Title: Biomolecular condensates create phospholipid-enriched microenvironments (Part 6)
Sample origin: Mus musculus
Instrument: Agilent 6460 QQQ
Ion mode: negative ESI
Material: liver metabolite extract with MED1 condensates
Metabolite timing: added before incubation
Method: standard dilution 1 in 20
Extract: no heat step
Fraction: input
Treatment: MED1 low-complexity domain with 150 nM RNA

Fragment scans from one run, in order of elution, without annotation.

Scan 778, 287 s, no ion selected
255.200 100

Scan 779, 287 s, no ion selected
255.200 100

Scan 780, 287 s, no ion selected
255.200 100

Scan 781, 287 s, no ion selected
288.290 100

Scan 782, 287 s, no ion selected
241.200 100

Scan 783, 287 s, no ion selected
241.000 100

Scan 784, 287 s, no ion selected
255.200 100

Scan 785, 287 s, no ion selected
255.200 100

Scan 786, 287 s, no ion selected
255.200 100

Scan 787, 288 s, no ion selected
255.200 100

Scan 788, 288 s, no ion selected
288.290 100

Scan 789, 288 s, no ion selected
241.200 100

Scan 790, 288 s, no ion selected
241.000 100

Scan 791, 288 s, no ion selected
255.200 100

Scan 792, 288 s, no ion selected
255.200 100

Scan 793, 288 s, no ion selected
255.200 100

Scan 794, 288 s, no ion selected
255.200 100

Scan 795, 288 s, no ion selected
288.290 100

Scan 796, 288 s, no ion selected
241.200 100

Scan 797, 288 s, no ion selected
241.000 100

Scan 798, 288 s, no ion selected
255.200 100

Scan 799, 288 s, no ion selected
255.200 100

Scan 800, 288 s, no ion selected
255.200 100

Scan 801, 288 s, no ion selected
255.200 100

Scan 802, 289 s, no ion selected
288.290 100

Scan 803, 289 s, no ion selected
241.200 100

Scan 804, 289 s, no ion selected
241.000 100

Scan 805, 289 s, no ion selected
255.200 100

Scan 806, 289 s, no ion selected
255.200 100

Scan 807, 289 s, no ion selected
255.200 100

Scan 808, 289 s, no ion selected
255.200 100

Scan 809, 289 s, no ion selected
288.290 100

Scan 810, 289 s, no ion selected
241.200 100

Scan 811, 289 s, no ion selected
241.000 100

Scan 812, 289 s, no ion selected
255.200 100

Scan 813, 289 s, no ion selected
255.200 100

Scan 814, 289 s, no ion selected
255.200 100

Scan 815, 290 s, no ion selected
255.200 100

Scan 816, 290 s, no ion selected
288.290 100

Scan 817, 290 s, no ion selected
241.200 100

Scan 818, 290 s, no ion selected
241.000 100

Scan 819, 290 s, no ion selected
255.200 100

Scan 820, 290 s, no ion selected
255.200 100

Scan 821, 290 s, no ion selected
255.200 100

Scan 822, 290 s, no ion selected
255.200 100

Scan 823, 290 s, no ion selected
288.290 100

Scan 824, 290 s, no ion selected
241.200 100

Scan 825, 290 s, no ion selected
241.000 100

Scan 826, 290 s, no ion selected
255.200 100

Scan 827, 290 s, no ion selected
255.200 100

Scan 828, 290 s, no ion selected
255.200 100
